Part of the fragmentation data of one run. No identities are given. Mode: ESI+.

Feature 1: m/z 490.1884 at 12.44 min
288.0168   333
307.0114   214
312.0531   1000
313.0551   69
330.0635   86
364.0481   53
365.0314   109
383.0424   703
384.0437   67
406.0946   234

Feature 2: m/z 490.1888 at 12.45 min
288.0169   355
307.0115   224
312.0532   1000
313.0551   95
330.0636   94
364.0480   53
365.0316   111
383.0425   707
384.0440   85
401.0525   31
406.0948   263
407.0961   32

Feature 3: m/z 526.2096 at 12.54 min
171.0470   204
195.0835   49
236.0224   43
254.0659   462
272.0765   366
288.0169   218
307.0115   360
312.0534   1000
314.1226   100
325.0220   42
330.0636   189
354.1004   33
364.0481   93
365.0323   79
383.0427   669
406.0950   436
490.1888   88

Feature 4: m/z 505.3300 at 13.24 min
504.3222   320
505.3337   1000

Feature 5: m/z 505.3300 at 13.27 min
504.3216   484
505.3329   1000

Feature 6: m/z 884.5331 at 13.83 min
69.9696   12
87.1100   15
102.0294   17
153.8712   13
209.9511   16
356.0584   16
362.2803   15
378.2325   16
419.2234   70
424.4209   16
433.1117   16
437.2339   111
707.7510   14
884.5333   1000

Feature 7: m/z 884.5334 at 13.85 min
50.0152   29
53.9211   27
56.0113   29
59.0419   30
76.0271   30
99.9136   36
117.8635   39
186.0913   39
192.0170   28
240.2720   31
241.8364   33
254.0847   33
280.7644   30
419.2222   73
437.2305   107
762.1626   38
840.3652   31
884.5320   1000

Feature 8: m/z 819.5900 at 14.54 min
56.0304   44
58.0009   46
64.8961   53
75.0533   46
110.8833   52
116.9369   46
121.1067   59
145.8542   50
159.1167   56
202.0814   47
215.1270   53
245.1525   107
246.1562   51
315.0215   53
337.2549   62
338.2563   87
355.2624   608
356.2663   1000
357.2695   512
374.2757   48
431.0847   58
465.2567   52
485.7655   50
498.0538   58
573.0504   55
604.3753   47
684.7352   50
707.0413   53
810.6179   54

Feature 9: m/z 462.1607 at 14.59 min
171.0469   34
268.9781   78
284.0252   111
285.0093   111
286.9887   46
292.0302   104
303.0199   57
308.0616   1000
326.0718   34
345.0095   55
361.0403   62
402.1034   390
444.1501   154

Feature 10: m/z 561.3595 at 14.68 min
561.3600   1000

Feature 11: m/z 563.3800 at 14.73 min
292.0304   51
344.0251   18
386.0722   41
563.3746   1000

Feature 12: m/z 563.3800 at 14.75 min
292.0302   52
344.0245   15
370.0406   6
386.0724   37
563.3746   1000

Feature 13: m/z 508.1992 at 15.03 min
248.9903   33
288.0172   232
307.0114   309
312.0535   1000
325.0222   41
330.0639   159
354.1008   33
364.0475   105
365.0318   86
383.0427   722
406.0949   451
490.1891   103

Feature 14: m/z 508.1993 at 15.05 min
288.0170   230
307.0119   337
312.0536   1000
325.0205   59
330.0642   151
354.0995   35
364.0483   93
365.0333   101
383.0430   737
401.0515   50
406.0949   425
490.1901   103

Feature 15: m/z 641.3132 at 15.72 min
103.0064   6
241.1043   11
295.1502   26
313.1622   5
351.1400   14
369.1516   135
370.1559   22
423.1980   102
424.2003   19
441.2087   126
442.2116   21
495.2551   70
495.4352   5
496.2599   18
513.2664   45
514.2725   10
569.2552   121
570.2587   41
641.3130   1000

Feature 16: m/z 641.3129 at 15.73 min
58.0459   5
98.0731   6
119.1311   6
129.0537   9
147.0641   8
170.9983   6
241.1032   18
295.1499   16
302.8017   6
326.8147   6
351.1390   20
369.1509   122
370.1528   18
423.1981   109
424.1998   17
441.2085   112
442.2160   25
486.3792   6
495.2556   68
496.2576   14
513.2665   52
514.2654   6
551.2426   6
569.2549   144
570.2645   32
600.1252   6
606.6637   6
641.3128   1000

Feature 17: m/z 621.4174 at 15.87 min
620.4052   162
621.4166   1000

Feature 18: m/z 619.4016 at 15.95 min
619.4018   1000

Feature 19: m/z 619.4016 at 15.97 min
619.4016   1000

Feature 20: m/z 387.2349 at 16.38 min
185.0957   15
329.2295   120
330.2326   19
387.2333   1000

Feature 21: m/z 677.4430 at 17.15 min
677.4423   1000

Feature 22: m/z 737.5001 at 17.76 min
455.2241   6
737.5008   1000

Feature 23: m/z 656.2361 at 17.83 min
118.0680   31
169.0679   47
171.0468   462
195.0831   57
229.0680   31
247.0773   37
292.0301   115
308.0613   318
328.0855   40
342.0128   52
343.9910   44
344.0260   32
344.9763   60
366.0485   1000
384.0590   503
386.0714   124
402.0121   45
402.1021   118
408.0943   45
418.0432   146
419.0264   90
420.0200   31
421.0054   43
444.0609   79
444.1499   82
460.0901   436
502.1372   78
544.1801   33
554.1318   48

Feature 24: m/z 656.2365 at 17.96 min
118.0681   32
169.0679   88
171.0469   507
195.0832   80
229.0674   32
245.0659   39
247.0786   54
292.0306   141
308.0615   252
309.0606   42
328.0853   75
342.0143   44
343.9920   54
344.0264   33
344.9753   73
366.0490   1000
367.0495   269
370.1307   31
384.0596   499
385.0606   117
386.0716   179
387.0728   36
402.0128   48
402.1031   107
402.9957   49
418.0440   134
419.0274   181
420.0265   78
421.0057   88
444.0626   62
444.1509   75
460.0909   388
461.0905   126
502.1388   78
503.1388   32
554.1312   35

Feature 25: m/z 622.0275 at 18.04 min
125.9912   143
204.9735   99
245.9367   81
247.9322   76
248.9797   86
269.9365   129
274.9321   70
287.9474   130
289.9428   237
290.9263   157
291.9387   137
292.9200   79
309.9512   84
311.9474   103
329.9581   130
331.9533   398
333.9489   132
349.9641   93
351.9597   273
352.9423   96
353.9552   125
371.9674   78
373.9639   132
391.9746   75
393.9700   581
395.9661   110
413.9763   306
415.9720   268
455.9867   394
457.9822   131
475.9928   406
477.9886   604
540.0051   927
541.0090   106
558.0156   274
622.0281   1000

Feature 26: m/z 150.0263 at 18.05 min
66.0413   11
94.0361   6
112.0467   8
121.0282   20
122.0314   122
150.0265   1000

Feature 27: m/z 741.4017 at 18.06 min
101.0588   24
129.0544   111
147.0645   104
215.1242   37
287.1841   144
309.1651   34
383.1632   58
455.2240   605
456.2268   123
523.2856   239
524.2861   52
669.3445   190
670.3448   52
741.4006   1000

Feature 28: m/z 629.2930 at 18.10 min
277.1156   1000
278.1189   109
303.0949   519
304.0978   61
349.1884   399
350.1914   76
375.1678   77
451.1583   377
452.1620   80
497.2520   110
523.2305   312
524.2333   87
629.2937   803

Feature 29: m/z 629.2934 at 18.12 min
277.1153   1000
278.1186   96
303.0945   459
304.0977   52
349.1878   361
350.1919   56
375.1676   71
451.1580   320
452.1610   57
497.2509   98
523.2296   245
524.2329   77
629.2930   797

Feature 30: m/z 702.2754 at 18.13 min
171.0468   71
294.0083   33
346.0060   54
346.9881   46
364.9962   39
370.0405   1000
388.0515   43
412.0880   42
422.0344   48
423.0199   107
441.0303   66
464.0816   192

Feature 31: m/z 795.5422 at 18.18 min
795.5428   1000

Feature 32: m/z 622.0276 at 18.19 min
125.9914   154
168.0013   61
204.9725   99
245.9356   75
248.9795   75
269.9357   131
287.9458   95
288.9297   82
289.9439   176
290.9243   144
291.9388   131
292.9221   95
309.9487   67
311.9453   78
329.9558   108
331.9526   411
333.9482   116
349.9625   108
351.9602   247
352.0231   57
352.9412   77
353.9537   85
371.9635   67
373.9624   105
391.9712   75
393.9698   635
395.9630   112
413.9747   331
415.9718   249
455.9855   408
457.9827   135
475.9920   448
477.9881   633
540.0043   1000
558.0131   301
622.0280   1000

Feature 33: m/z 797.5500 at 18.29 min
79.9818   10
199.0094   10
248.0564   10
460.1974   10
482.3820   11
606.8785   11
797.5483   1000

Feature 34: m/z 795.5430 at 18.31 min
795.5432   1000

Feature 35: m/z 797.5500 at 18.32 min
58.0744   10
109.9175   10
131.1029   9
182.8374   16
254.7647   10
269.7386   10
383.1665   17
469.6945   11
513.5350   12
728.9474   11
793.3572   12
797.5485   1000

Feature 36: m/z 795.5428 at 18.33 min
795.5422   1000

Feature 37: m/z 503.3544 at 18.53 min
445.3130   154
446.3164   37
447.3185   6
503.3492   1000

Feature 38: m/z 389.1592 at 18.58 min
171.0137   127
229.0339   42
247.0450   1000
305.0652   51
323.0763   533

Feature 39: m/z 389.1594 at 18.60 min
171.0139   127
229.0337   50
247.0452   1000
305.0657   57
323.0764   534

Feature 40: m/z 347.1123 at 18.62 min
171.0136   108
229.0337   45
247.0448   1000
305.0654   48
323.0760   517

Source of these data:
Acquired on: Q Exactive
Run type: blank
Study: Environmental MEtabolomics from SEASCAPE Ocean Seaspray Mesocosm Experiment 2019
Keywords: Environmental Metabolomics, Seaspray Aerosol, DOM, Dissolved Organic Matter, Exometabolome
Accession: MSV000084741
